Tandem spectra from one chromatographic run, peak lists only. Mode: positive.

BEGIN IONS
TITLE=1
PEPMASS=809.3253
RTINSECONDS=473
102.0500 9
120.0824 10
124.0891 13
126.0548 13
129.1072 11
158.0892 12
166.1009 13
171.1096 10
183.1460 10
192.9779 12
230.0889 10
366.1855 13
396.0932 15
406.1724 11
409.1742 30
421.2530 9
423.1417 100
424.1450 46
424.1944 12
425.1486 69
425.2516 12
426.1432 29
438.2512 10
483.9832 10
506.2701 11
600.2932 11
683.5903 10
701.5486 10
719.3878 10
730.7276 15
730.9158 10
733.1107 10
741.0244 11
766.3906 11
767.5415 11
767.7233 10
END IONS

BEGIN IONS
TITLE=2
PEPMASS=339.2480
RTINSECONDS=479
109.0810 14
115.0948 7
131.0823 7
143.0900 20
145.0997 7
147.9664 6
152.9835 7
163.0374 7
167.0235 6
173.0659 6
175.0649 8
178.0053 6
195.1326 5
207.0387 6
210.9249 5
214.9522 6
253.1882 5
262.2580 6
262.9991 6
265.1446 7
272.8571 7
296.1444 7
297.1444 6
298.9913 8
303.1244 6
305.2433 8
337.2471 8
339.2500 100
END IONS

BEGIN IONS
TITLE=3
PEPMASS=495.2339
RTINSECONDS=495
103.0529 5
104.1048 5
106.0722 7
111.0525 8
112.9971 5
129.0688 6
132.0861 6
166.0709 6
184.0740 34
185.0771 5
189.0949 7
207.1020 5
213.0067 5
214.1400 5
220.1169 5
245.9716 5
246.8862 5
265.1159 5
283.1289 6
288.1550 6
302.1805 5
311.2502 5
319.1377 5
323.0034 5
338.9184 5
339.7938 5
351.9744 5
375.1630 6
376.1958 6
377.1529 5
409.1611 13
442.3072 5
464.8195 5
491.7442 5
493.1959 6
495.2340 100
END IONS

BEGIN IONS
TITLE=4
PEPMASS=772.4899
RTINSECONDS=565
105.0649 9
129.1002 12
130.0872 12
136.0736 11
154.0528 17
154.1021 11
156.9449 10
164.9268 11
176.0714 18
192.0703 11
195.0080 11
237.9578 12
259.1184 9
275.1546 9
298.1703 10
329.0706 18
353.9390 11
354.9609 9
423.0426 10
463.7323 9
466.4509 11
494.8704 10
552.2847 9
562.1553 14
564.9639 13
608.9866 12
622.0202 7
652.9219 10
663.6606 10
666.1370 9
711.1138 9
712.6735 10
772.4883 100
END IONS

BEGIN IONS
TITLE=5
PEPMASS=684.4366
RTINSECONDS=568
86.9484 7
155.0910 9
155.1158 9
162.1096 10
173.1000 6
199.1082 8
205.1008 7
213.9390 7
227.0528 8
243.1262 6
245.1270 6
247.1015 6
284.8967 6
300.9027 6
326.1411 5
347.9419 6
351.9815 6
353.9651 6
357.8401 7
365.1058 6
366.8784 8
398.2054 7
437.8602 6
464.2634 6
494.0745 5
509.9114 6
525.9070 6
540.0174 5
557.2556 6
567.0785 5
584.8918 6
622.0259 46
623.0322 10
626.3810 6
644.0406 7
684.4344 100
END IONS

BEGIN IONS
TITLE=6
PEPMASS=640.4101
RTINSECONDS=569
77.9513 12
142.9356 15
155.0416 14
161.1415 18
213.1110 10
229.1069 10
251.1060 20
262.1134 11
263.9450 18
283.0204 10
284.8699 10
284.8934 17
291.2039 12
295.2386 13
304.1260 12
314.1240 13
314.1593 13
328.1912 14
333.0467 13
367.0881 13
367.9038 11
375.1888 13
401.9321 10
422.2089 11
441.0491 11
479.1403 11
541.1965 10
553.2947 12
622.0146 13
637.5178 12
640.4127 100
END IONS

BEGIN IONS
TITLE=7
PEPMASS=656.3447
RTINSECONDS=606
99.0732 12
109.0276 10
111.1174 14
129.1057 10
138.0532 20
144.0630 23
162.0754 61
170.1176 10
171.1358 11
177.0252 8
177.1125 8
197.0180 8
199.0971 8
216.9188 8
223.2192 10
242.8381 8
261.0379 71
261.0823 13
262.0397 18
262.2532 13
264.2617 9
272.2579 9
277.2564 9
280.1909 12
280.2661 16
298.2731 20
299.2792 8
395.7929 8
471.9771 10
516.4777 10
534.5037 17
552.4946 100
553.5011 29
554.5193 12
556.5407 8
598.1436 12
END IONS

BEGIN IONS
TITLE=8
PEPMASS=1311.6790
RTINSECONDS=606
145.0448 4
160.1008 4
162.0754 18
163.0772 5
245.2205 5
261.0356 26
280.2720 5
298.2712 5
365.1098 6
423.1000 5
437.0677 9
462.9920 4
485.9935 4
534.4642 4
552.4976 100
552.6276 7
553.5015 44
554.5048 11
556.5689 5
598.1350 26
599.1543 7
600.1622 6
664.6196 5
760.1940 8
812.4822 5
855.7900 4
971.5306 5
971.9273 5
983.8843 5
989.5869 4
990.5378 4
1110.6503 4
1149.6305 25
1150.6331 11
1151.6449 6
1311.6597 21
END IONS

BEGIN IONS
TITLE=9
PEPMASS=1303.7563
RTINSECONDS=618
111.1152 5
138.0516 5
150.0563 6
155.0490 7
185.0508 6
204.0861 10
261.0326 4
280.2807 5
291.9236 5
298.2890 4
365.0983 5
410.9553 5
426.3987 6
486.1906 5
518.8042 4
544.8336 4
647.6638 6
648.2965 8
650.5666 4
654.7930 8
664.6259 100
664.7124 5
665.6243 47
665.7523 6
666.5529 4
666.6218 11
667.6245 5
772.2369 5
924.6448 4
978.1420 5
994.9355 4
1020.9051 4
1028.3901 4
1082.6512 5
1105.8610 5
1160.7594 4
END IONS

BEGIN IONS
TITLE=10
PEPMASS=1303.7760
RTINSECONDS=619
91.0412 9
96.0389 5
110.0614 7
138.0604 10
144.0741 5
145.0543 9
153.0598 8
186.0759 5
204.0868 34
205.0894 8
261.0407 6
262.2582 5
263.2454 5
280.2508 6
298.2632 5
311.1286 5
315.0056 5
332.9378 6
449.8070 6
461.7050 5
646.6203 8
664.3986 6
664.6235 100
665.6238 46
666.6409 7
667.6458 7
668.9911 7
669.4680 6
670.0174 6
682.6241 5
706.5983 6
718.0290 6
838.4055 8
846.7339 6
925.6985 7
988.6862 6
END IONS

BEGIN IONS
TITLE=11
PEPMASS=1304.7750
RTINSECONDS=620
138.0571 9
139.0705 7
144.0598 12
144.0765 6
168.0675 5
169.0689 6
186.0749 17
204.0865 19
205.0922 12
219.0854 6
262.2616 6
298.2808 5
299.2736 6
311.9464 5
365.0995 6
401.9441 7
476.0681 5
640.1563 8
646.6042 11
647.6135 5
659.9269 7
664.4962 5
664.6210 100
664.7678 5
665.6245 48
666.6331 8
732.6753 5
752.1899 7
930.1652 6
934.4210 5
946.9900 5
1031.0767 5
1146.7860 5
1207.9183 5
1257.0096 5
1303.0347 5
END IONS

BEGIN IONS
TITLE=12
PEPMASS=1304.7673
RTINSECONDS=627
96.0623 7
126.0571 9
138.0543 6
144.0608 6
168.0691 6
169.0818 8
186.0781 7
204.0875 21
257.9994 6
261.0385 6
280.2508 6
365.1080 8
380.1162 6
426.3864 11
426.4151 6
464.1692 9
562.6506 7
581.1759 6
636.6343 6
637.6030 7
647.6841 6
661.3934 10
663.9702 7
664.6221 100
664.7338 6
665.6260 58
666.6323 30
667.5902 6
667.6380 6
668.6233 6
692.6663 6
779.2869 7
1045.9872 8
1113.3455 7
1118.1075 7
1293.5557 6
END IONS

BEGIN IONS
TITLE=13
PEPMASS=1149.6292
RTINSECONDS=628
162.0750 11
261.0364 20
280.2611 4
298.2744 5
552.4976 100
553.5002 41
554.5046 7
598.1351 14
599.1365 3
1149.6221 25
END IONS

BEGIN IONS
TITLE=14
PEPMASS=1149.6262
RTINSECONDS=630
162.0751 7
261.0381 17
262.0354 3
262.2481 3
298.2774 6
552.4968 100
553.4996 34
554.5050 8
598.1342 16
599.1449 5
1149.6260 16
END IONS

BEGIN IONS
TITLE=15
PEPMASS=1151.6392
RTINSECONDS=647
118.0879 10
127.0324 7
162.0732 13
180.0834 9
204.0912 6
261.0349 27
262.0451 11
282.2780 6
283.2796 6
300.2874 14
301.2924 11
366.1440 6
384.8060 6
460.0703 8
536.5087 9
552.4893 9
554.5127 100
554.6132 7
554.8535 7
555.5145 49
557.6532 7
558.4188 6
572.5253 6
598.1384 16
599.1375 9
601.7807 8
620.1232 13
620.1776 10
632.5825 8
735.7789 6
814.5371 8
816.5135 7
972.5518 7
992.5668 6
999.6707 8
1151.6417 30
END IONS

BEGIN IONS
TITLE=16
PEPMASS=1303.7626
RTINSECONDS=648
93.9094 9
126.0572 7
127.0661 7
163.0580 7
176.9010 7
180.0648 9
186.0717 7
187.0797 10
204.0817 21
205.0907 9
261.0459 8
262.0363 8
280.2628 7
365.1062 10
384.3902 8
428.4051 8
437.0622 7
499.3218 7
622.1292 7
640.1697 10
654.6766 8
664.6268 100
665.6241 62
665.9992 7
666.6259 23
667.6378 7
670.6049 9
776.9692 8
806.7459 7
886.6365 8
927.7719 7
1008.8392 9
1052.2289 8
1081.9375 8
1156.6116 7
1252.1157 7
END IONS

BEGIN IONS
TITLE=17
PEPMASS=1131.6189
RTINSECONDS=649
162.0746 43
163.0754 11
164.0727 4
165.1313 4
168.0674 5
204.0892 5
261.0350 41
262.0410 8
262.2545 28
263.2549 8
264.2733 5
274.2542 6
290.2413 5
296.2575 9
313.0222 6
317.0454 5
437.0738 6
516.4774 70
517.4793 30
518.4879 5
534.2945 4
534.4872 100
534.7519 5
535.4912 51
536.4943 10
598.1395 31
599.1396 12
688.3199 5
776.5139 13
777.5034 5
778.5120 8
870.6876 4
952.5433 18
953.5499 17
954.5339 9
1131.6169 28
END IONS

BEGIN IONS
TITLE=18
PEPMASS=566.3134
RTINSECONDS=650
81.0324 6
83.0821 5
93.0750 6
94.0639 5
97.0275 5
98.9840 10
105.0750 6
109.0328 11
119.0829 6
121.1061 6
126.0550 7
127.0375 5
133.1015 5
135.1110 8
144.0673 12
145.0640 5
162.0759 39
163.0566 6
167.1380 5
215.0225 5
219.1414 5
245.2272 24
246.2289 5
259.9515 6
261.0362 16
262.2532 100
263.2557 27
264.2617 7
280.2576 5
282.2968 5
296.2564 8
498.4685 7
516.4739 31
517.4789 12
518.4791 5
534.4922 7
END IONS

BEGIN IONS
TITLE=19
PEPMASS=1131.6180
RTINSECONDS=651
162.0746 26
163.0763 4
245.2263 8
261.0366 35
262.0379 7
262.2528 36
263.2552 6
272.2574 4
338.1153 4
437.0613 4
516.4756 49
517.4806 19
518.4781 4
534.4874 100
535.4911 39
536.4948 9
598.1375 32
599.1430 9
776.5041 6
952.5432 13
953.5350 8
954.5443 5
1113.6029 3
1131.6206 29
END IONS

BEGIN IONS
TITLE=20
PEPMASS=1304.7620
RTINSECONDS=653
126.0513 12
137.1009 6
138.0532 10
147.0802 5
164.0598 5
168.0683 5
186.0728 7
187.0812 6
204.0823 18
205.0952 6
220.2112 6
245.2423 5
262.2570 8
263.2220 6
298.2716 7
299.0810 5
385.3895 7
466.7605 5
522.1068 5
640.1732 5
646.6277 7
660.9438 7
661.0410 6
662.1047 5
664.6245 100
665.6238 49
666.6250 8
668.8498 5
924.6447 11
1003.8367 6
1100.6862 7
1103.1653 5
1134.3295 6
1169.9915 5
1175.7251 5
1283.6562 5
END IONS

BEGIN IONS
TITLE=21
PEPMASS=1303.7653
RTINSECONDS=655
126.0505 5
138.0567 8
144.0647 5
168.0618 5
186.0775 7
204.0878 14
252.9021 5
261.0393 11
298.2812 12
314.0994 6
366.1059 5
437.0846 6
556.4798 5
618.0560 5
640.1714 5
646.5981 5
661.7006 6
662.2838 5
664.5269 5
664.6230 100
664.8191 6
665.2191 5
665.4960 6
665.6217 80
666.6304 21
668.4693 5
696.5865 5
778.5825 7
989.3055 5
1009.4829 5
1018.3278 5
1021.8015 5
1084.6986 5
1100.7200 5
1103.1388 6
1204.7969 5
END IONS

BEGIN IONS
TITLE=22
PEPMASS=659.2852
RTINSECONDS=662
147.1222 4
209.1128 3
213.1112 4
337.0104 3
362.8985 3
391.1746 4
394.0868 3
402.7740 3
414.9722 3
461.1717 3
527.1813 3
550.6326 3
581.2396 3
582.2620 7
583.1677 3
583.2481 7
584.2632 2
585.2582 3
638.3170 3
639.3100 9
639.5031 3
642.3036 3
657.3627 2
659.2863 100
END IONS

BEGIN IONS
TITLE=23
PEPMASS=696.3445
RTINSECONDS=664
105.0631 4
129.0688 10
177.0228 4
177.9605 4
208.9318 4
235.1294 8
251.0622 5
251.1315 6
264.2620 4
296.1040 4
306.8440 4
307.1018 4
337.0219 4
365.1064 4
385.1575 6
393.0923 13
394.0956 5
419.9164 4
470.1133 6
525.1763 15
526.1843 8
527.1763 4
565.1964 4
581.2422 43
582.2437 29
583.2363 5
585.3112 5
637.2997 33
638.2994 15
642.1508 5
659.2863 100
660.3058 6
675.6246 4
676.6121 6
677.2888 8
681.4982 6
END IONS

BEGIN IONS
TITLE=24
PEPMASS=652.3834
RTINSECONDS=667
79.0542 29
96.0488 12
97.0275 10
98.0731 12
125.1280 9
126.0609 12
133.1119 14
138.0548 100
140.0620 9
140.0878 12
144.0686 14
168.0656 36
170.9097 8
186.0743 29
204.0846 30
210.8618 11
261.0421 25
262.2487 8
263.2296 11
263.2544 9
280.2590 11
298.2723 8
298.3596 9
299.2700 13
337.0211 9
367.1722 11
375.8759 9
393.0797 23
426.3880 13
435.3306 9
484.0846 13
525.1768 18
581.2415 31
622.0499 12
637.3082 27
646.6058 13
END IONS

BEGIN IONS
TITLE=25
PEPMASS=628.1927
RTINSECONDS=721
149.0463 9
207.0370 11
209.0206 6
223.0643 51
224.0672 21
225.0425 24
226.0412 11
227.0417 11
266.9994 28
267.9987 9
268.9885 8
281.0498 26
282.0496 6
283.0470 7
285.0110 37
287.0066 9
297.0849 8
298.0794 14
299.0611 50
300.0616 21
301.0577 12
303.0188 7
341.0213 15
342.0157 5
355.0687 100
356.0720 31
357.0667 23
359.0283 26
360.0313 8
361.0192 5
371.0997 16
372.1017 7
373.0909 5
429.0905 11
432.0861 5
445.1257 8
END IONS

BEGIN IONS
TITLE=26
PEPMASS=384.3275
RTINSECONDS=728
84.0436 11
91.0222 17
107.0492 12
109.0686 12
113.0646 16
116.9841 14
132.0449 13
146.0468 10
161.1314 9
178.9777 9
213.1517 10
213.8606 10
261.0842 9
311.3076 9
326.3207 9
346.0494 10
384.3277 100
END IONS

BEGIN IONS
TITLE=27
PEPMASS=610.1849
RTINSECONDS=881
147.0683 17
149.0418 13
154.9675 13
163.0758 13
167.0547 11
221.0835 59
225.0460 16
239.0924 37
240.0934 11
267.0003 39
281.0485 26
282.0565 13
283.0476 15
284.0620 11
285.0111 46
286.0103 15
287.0120 10
289.0131 11
299.0608 18
326.9659 12
344.9773 12
355.0684 100
356.0701 46
357.0694 28
360.0383 10
400.9911 16
401.9849 12
415.0402 20
416.0278 11
417.0487 12
418.9969 23
419.9994 10
489.0848 11
491.0832 14
577.1428 11
610.1855 14
END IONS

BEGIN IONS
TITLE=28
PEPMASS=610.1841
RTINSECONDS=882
73.0979 9
124.0827 9
147.0665 18
148.0683 10
149.0444 12
167.0540 10
169.0355 21
192.1506 10
203.0531 9
221.0842 35
222.0929 18
239.0944 29
266.9981 19
267.9979 11
281.0549 18
285.0098 47
299.0588 28
301.0633 14
303.0316 13
322.9930 9
326.9709 10
327.9576 11
328.0512 9
344.9756 26
355.0707 100
356.0685 48
357.0676 18
358.0584 10
400.9837 17
402.9809 12
415.0396 11
416.0439 21
418.9944 32
419.9926 15
420.9936 11
489.0541 11
END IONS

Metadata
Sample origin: Solanum tuberosum
Instrument: maXis Impact
Method: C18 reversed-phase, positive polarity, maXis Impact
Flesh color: White
Material: potato tuber
Strain: Atlantic
Treatment: Steamed
Data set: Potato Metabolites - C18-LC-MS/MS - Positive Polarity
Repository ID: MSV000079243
